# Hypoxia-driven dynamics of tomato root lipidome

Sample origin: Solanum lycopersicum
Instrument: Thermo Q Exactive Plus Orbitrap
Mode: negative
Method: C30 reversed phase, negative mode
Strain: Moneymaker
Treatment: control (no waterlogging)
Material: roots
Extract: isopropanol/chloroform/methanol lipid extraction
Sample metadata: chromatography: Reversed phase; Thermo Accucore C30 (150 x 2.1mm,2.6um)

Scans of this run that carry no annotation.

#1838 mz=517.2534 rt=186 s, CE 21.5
163.0327 ... 100; 179.0284 ... 30; 517.2499 ... 12; 179.0419 ... 7; 502.2356 ... 7; 109.9571 ... 6; 407.8901 ... 6; 322.3096 ... 5

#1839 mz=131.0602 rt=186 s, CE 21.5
113.9250 ... 100; 131.0604 ... 83; 99.9244 ... 35; 87.0439 ... 16; 85.0644 ... 7; 98.9378 ... 6

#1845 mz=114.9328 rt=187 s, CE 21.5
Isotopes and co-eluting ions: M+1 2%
99.9244 ... 100; 114.9329 ... 98; 97.9300 ... 9; 68.9943 ... 6; 70.9403 ... 4

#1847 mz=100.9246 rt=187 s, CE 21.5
100.9322 ... 100; 99.9244 ... 30; 100.9247 ... 26; 100.9645 ... 1; 100.9028 ... 1; 100.8968 ... 1

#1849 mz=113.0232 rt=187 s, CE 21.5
68.9943 ... 100

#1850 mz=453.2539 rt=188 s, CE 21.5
256.2364 ... 100; 453.2567 ... 88; 255.2329 ... 39; 196.0375 ... 8

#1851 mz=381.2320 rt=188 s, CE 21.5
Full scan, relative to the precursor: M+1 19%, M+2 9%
381.2322 ... 100; 69.0031 ... 25; 163.0324 ... 3; 128.1444 ... 1

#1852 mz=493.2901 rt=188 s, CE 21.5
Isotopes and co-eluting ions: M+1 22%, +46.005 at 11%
163.0326 ... 100; 493.2918 ... 10

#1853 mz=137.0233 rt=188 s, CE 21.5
137.0233 ... 100; 93.0332 ... 92; 89.8762 ... 9

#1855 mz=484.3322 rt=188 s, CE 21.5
287.2864 ... 100; 484.3315 ... 93; 288.2930 ... 12; 112.9841 ... 8; 352.1983 ... 6; 196.0381 ... 5

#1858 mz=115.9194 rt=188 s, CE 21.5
115.9194 ... 100; 99.9244 ... 10

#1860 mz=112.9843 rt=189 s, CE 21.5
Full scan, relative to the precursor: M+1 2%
68.9943 ... 100; 112.9843 ... 9

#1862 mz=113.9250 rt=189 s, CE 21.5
113.9249 ... 100; 68.9943 ... 17; 69.9976 ... 14; 97.9298 ... 11; 71.0756 ... 2

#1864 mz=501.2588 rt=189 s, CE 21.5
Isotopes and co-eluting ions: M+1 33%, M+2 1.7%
163.0326 ... 100

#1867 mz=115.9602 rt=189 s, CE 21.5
99.9244 ... 100; 69.1125 ... 14; 115.9602 ... 7

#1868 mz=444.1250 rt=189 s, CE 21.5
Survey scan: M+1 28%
399.1271 ... 100; 99.9244 ... 56; 144.9224 ... 45; 115.9195 ... 39; 100.9323 ... 17

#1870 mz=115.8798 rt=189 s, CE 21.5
99.9244 ... 100; 115.8817 ... 5

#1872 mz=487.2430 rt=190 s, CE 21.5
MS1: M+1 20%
487.2429 ... 100; 290.2995 ... 19; 289.2967 ... 12; 288.2928 ... 11; 71.0511 ... 6; 71.0549 ... 3; 196.0384 ... 2; 71.0583 ... 2; 323.1245 ... 2; 277.9169 ... 2; 372.6950 ... 2; 348.3848 ... 2; 94.9035 ... 1; 71.0454 ... 1; 273.9058 ... 1; 53.0146 ... 1

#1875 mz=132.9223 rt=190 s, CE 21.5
115.9194 ... 100; 132.9222 ... 19; 100.9322 ... 11

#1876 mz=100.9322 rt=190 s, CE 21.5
100.9322 ... 100; 69.0898 ... 4; 69.0940 ... 3

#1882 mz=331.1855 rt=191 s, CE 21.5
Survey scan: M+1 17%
331.1852 ... 100; 163.0325 ... 49; 303.1900 ... 30; 240.8250 ... 13; 147.0550 ... 9; 143.0683 ... 4; 155.0032 ... 3; 119.8655 ... 3

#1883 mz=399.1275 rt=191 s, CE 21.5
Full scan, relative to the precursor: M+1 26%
399.1273 ... 100; 69.0552 ... 11; 69.0508 ... 9; 381.1184 ... 3; 115.9191 ... 2; 100.9326 ... 2

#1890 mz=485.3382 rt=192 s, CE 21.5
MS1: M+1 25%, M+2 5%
288.2929 ... 100; 485.3383 ... 84; 196.0374 ... 7; 53.9276 ... 5

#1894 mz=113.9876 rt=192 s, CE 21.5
68.9943 ... 100; 69.9976 ... 91; 97.9299 ... 78; 113.9878 ... 19

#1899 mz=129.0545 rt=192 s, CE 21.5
68.8793 ... 100; 99.9245 ... 35; 84.9838 ... 11; 129.0547 ... 7

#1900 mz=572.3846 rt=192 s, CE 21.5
512.3630 ... 100; 287.2864 ... 29; 513.3693 ... 20; 288.2923 ... 5; 56.9304 ... 5

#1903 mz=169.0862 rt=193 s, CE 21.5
125.0960 ... 100; 169.0863 ... 48; 125.0598 ... 12

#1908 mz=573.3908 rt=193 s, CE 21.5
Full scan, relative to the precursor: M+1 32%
513.3696 ... 100; 288.2929 ... 32; 57.0423 ... 6

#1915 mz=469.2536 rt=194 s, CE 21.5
469.2482 ... 100; 163.0327 ... 42; 112.9844 ... 33; 68.9939 ... 3; 162.0263 ... 3; 131.0604 ... 2

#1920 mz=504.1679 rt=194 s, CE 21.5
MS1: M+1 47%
504.1680 ... 100; 165.0286 ... 13; 163.0328 ... 9; 71.0494 ... 8; 150.0007 ... 6; 56.0197 ... 5; 71.0542 ... 5; 166.0320 ... 5; 314.0689 ... 4; 164.0357 ... 4; 71.0573 ... 3; 177.0917 ... 3; 313.9231 ... 2; 85.9515 ... 2
